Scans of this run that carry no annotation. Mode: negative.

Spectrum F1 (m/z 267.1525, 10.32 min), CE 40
{66.8066   999}

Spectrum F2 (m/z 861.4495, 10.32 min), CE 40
{267.2328   999 | 435.2515   340 | 112.9840   184 | 335.2188   174 | 503.2357   154 | 78.9577   129 | 167.0101   99 | 725.4719   61 | 267.2654   55 | 110.9840   54 | 316.9495   53 | 268.2354   43 | 227.2007   42 | 384.9371   40 | 115.9191   36 | 248.9597   34 | 436.2584   26 | 287.7234   26 | 168.0650   23 | 161.7993   23 | 307.2032   22 | 147.1157   21}

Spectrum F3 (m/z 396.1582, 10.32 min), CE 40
{228.2045   999 | 227.2011   299 | 99.9245   243 | 116.9273   141 | 218.7439   118 | 370.1828   92 | 115.9192   77 | 267.2314   72 | 78.9577   67 | 110.9841   54 | 396.1614   50 | 167.0108   45 | 185.0201   24 | 228.2312   24 | 168.0139   24}

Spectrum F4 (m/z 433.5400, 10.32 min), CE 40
{267.2328   999 | 78.9579   196 | 110.9839   179 | 265.2182   88 | 167.0107   79 | 185.0215   30}

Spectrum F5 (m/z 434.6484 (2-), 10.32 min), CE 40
{267.2329   999 | 167.0104   101 | 78.9577   48 | 110.9839   45 | 185.0201   26}

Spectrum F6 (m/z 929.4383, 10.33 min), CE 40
{267.2325   999 | 503.2388   333 | 435.2492   305 | 112.9846   290 | 335.2209   254 | 78.9578   174 | 167.0103   130 | 295.2667   100 | 725.4709   87 | 110.9835   77 | 268.2359   73 | 492.3138   68 | 224.8419   66 | 296.2669   62 | 224.8638   56 | 384.9329   54 | 234.9973   53 | 230.1339   48 | 232.1338   47 | 322.2559   47}

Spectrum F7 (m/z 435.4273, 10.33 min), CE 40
{267.2329   999 | 167.0104   89 | 78.9577   89 | 110.9839   79 | 268.2361   38 | 185.0208   23}

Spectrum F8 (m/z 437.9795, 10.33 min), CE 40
{269.2392   999 | 267.2328   549 | 268.2363   523 | 78.9577   172 | 110.9839   114 | 270.2426   93 | 167.0104   81 | 169.0149   46 | 80.9621   39 | 112.9882   33 | 168.0136   29 | 218.7444   23}

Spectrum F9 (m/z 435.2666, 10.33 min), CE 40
{267.2330   999 | 167.0105   87 | 78.9578   86 | 110.9840   61 | 268.2361   47 | 185.0213   23}

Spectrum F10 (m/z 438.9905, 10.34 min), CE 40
{268.2363   999 | 270.2419   812 | 269.2393   518 | 267.2329   242 | 78.9577   185 | 169.0144   103 | 110.9840   102 | 112.9883   76 | 167.0105   68 | 80.9620   65 | 168.0135   41 | 271.2438   41 | 187.0255   29 | 185.0205   22}

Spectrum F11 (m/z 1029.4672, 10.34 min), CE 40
{267.2326   999 | 435.2509   437 | 503.2386   220 | 167.0103   129 | 78.9577   125 | 893.4932   92 | 110.9839   83 | 268.2365   50 | 436.2538   24 | 725.4792   24 | 224.8749   23}

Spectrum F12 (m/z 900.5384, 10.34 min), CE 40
{267.2325   999 | 464.2778   673 | 218.2773   448 | 435.2506   279 | 78.9578   111 | 464.3461   71 | 196.0375   55 | 237.9035   46 | 223.8434   44 | 461.2995   42 | 125.0362   41 | 436.8428   40 | 248.8990   39 | 146.8822   39 | 186.8942   37}

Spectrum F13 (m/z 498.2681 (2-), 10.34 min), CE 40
{253.2172   999 | 218.2616   563 | 498.2748   491 | 152.9944   374 | 218.7483   289 | 218.7277   254 | 218.2968   190 | 78.9580   171 | 218.7068   153 | 267.2322   152 | 218.2303   107 | 743.3345   97 | 361.0458   91 | 450.2518   89 | 218.1734   85 | 86.3899   79 | 163.6421   78 | 153.7246   76 | 186.2949   76}

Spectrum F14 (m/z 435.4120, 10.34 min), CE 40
{267.2330   999 | 78.9578   101 | 167.0104   100 | 110.9840   77 | 268.2358   53 | 185.0210   20}

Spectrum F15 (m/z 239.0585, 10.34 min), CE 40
{223.0276   999 | 102.9555   330 | 91.0207   85 | 74.9895   72 | 223.0026   44 | 112.9844   33 | 224.0285   31 | 189.9644   27 | 149.0089   24}

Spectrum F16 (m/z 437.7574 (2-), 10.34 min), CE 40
{269.2392   999 | 267.2328   513 | 268.2362   486 | 78.9578   111 | 167.0105   100 | 110.9840   95 | 270.2424   47 | 169.0152   43 | 168.0139   39 | 217.7731   35 | 112.9883   30 | 80.9619   22 | 185.0218   22}

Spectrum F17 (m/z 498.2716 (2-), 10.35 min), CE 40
{253.2173   999 | 217.9571   845 | 152.9950   399 | 498.2757   353 | 78.9575   160 | 267.2324   150 | 743.3354   129 | 254.2204   97 | 303.4567   85 | 368.6859   84 | 146.5180   84 | 227.2006   75 | 293.0748   74 | 110.0533   74 | 147.1123   66}

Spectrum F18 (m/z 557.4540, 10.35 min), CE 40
{267.2329   999 | 152.9945   774 | 421.2361   535 | 557.4577   470 | 217.9401   447 | 253.2166   444 | 78.9579   439 | 218.7533   220 | 217.9750   135 | 218.7739   104 | 148.9563   82 | 217.9104   74 | 133.9197   74 | 110.9748   72 | 144.0529   67 | 218.0025   64 | 130.9426   60 | 217.8814   60}

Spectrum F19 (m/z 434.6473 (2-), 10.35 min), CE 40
{267.2328   999 | 167.0106   96 | 78.9578   94 | 110.9839   84}

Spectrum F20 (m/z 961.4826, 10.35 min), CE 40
{267.2327   999 | 435.2510   532 | 503.2379   142 | 78.9578   107 | 893.4969   104 | 167.0104   78 | 110.9838   72 | 268.2348   43 | 436.2545   29 | 185.0207   21}

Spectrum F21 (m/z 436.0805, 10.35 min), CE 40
{267.2336   999 | 268.2363   230 | 167.0105   104 | 78.9578   80 | 110.9840   65 | 185.0212   27}

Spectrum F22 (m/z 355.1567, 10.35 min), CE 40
{355.1577   999 | 116.9273   870 | 99.9245   504 | 115.9196   231 | 217.9365   160 | 217.9631   111 | 343.1570   42 | 100.9324   38 | 296.7566   25 | 117.9271   25 | 155.0681   24 | 219.1239   22}

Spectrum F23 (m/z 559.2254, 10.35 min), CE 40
{255.2328   999 | 423.2528   496 | 78.9577   395 | 152.9947   348 | 491.2375   220 | 221.8394   157 | 167.0109   88 | 422.2404   88 | 256.2349   49 | 223.8536   45 | 267.2327   43 | 89.9520   39 | 255.2598   32}

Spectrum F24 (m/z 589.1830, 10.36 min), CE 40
{112.9843   999 | 115.9194   606 | 130.9430   494 | 248.9599   440 | 316.9479   246 | 100.9324   176 | 180.9720   165 | 217.7989   59 | 220.9172   58 | 267.2316   42 | 384.9351   39 | 217.8386   34 | 220.9396   34 | 78.9580   32 | 250.9416   30 | 116.9278   30 | 248.9887   23 | 174.9557   22 | 268.2366   21}

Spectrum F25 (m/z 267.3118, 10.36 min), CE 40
{217.7563   999}

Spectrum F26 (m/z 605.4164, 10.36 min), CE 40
{227.2010   999 | 605.4152   134 | 78.9577   112 | 217.7786   105 | 112.9841   47 | 267.2342   41 | 228.2055   40 | 549.7982   39 | 383.7055   38 | 152.9941   37 | 146.0888   36 | 167.0103   35 | 526.8787   35 | 217.8129   31 | 127.9871   30 | 395.3213   29}

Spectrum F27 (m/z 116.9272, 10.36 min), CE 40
{116.9276   999 | 99.9245   196 | 100.9246   40}

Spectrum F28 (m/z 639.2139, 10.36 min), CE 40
{267.2328   999 | 435.2513   505 | 503.2380   253 | 112.9843   166 | 167.0103   151 | 78.9578   78 | 110.9839   59 | 268.2362   37 | 335.2203   33 | 218.7476   28 | 234.9990   21 | 185.0212   21}

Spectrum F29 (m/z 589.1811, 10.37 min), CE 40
{112.9843   999 | 115.9194   669 | 248.9599   535 | 130.9429   506 | 316.9476   250 | 100.9324   188 | 180.9721   169 | 385.1915   63 | 250.9409   52 | 174.9548   42 | 384.9372   39 | 152.9958   37 | 146.9608   32 | 267.2324   29 | 78.9578   29 | 248.9896   27 | 116.8776   21 | 99.9240   21 | 246.8274   20}

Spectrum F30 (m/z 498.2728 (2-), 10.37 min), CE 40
{253.2166   999 | 152.9946   432 | 221.2896   396 | 498.2729   372 | 78.9575   166 | 743.3360   93 | 592.7004   85 | 425.4518   81 | 445.5655   76 | 188.9646   76 | 236.7912   76 | 565.8634   72 | 162.0207   68 | 262.9469   67}

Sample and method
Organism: Edwardsiella tarda
Instrument: Agilent 6470A
Preparation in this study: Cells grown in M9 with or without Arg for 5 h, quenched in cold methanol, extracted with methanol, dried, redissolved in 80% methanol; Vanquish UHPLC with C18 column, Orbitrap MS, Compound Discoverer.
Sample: strain: ATCC 15947; material: Bacterial cells; treatment: control (no arginine); time: 5 h; medium: M9 minimal medium
Project: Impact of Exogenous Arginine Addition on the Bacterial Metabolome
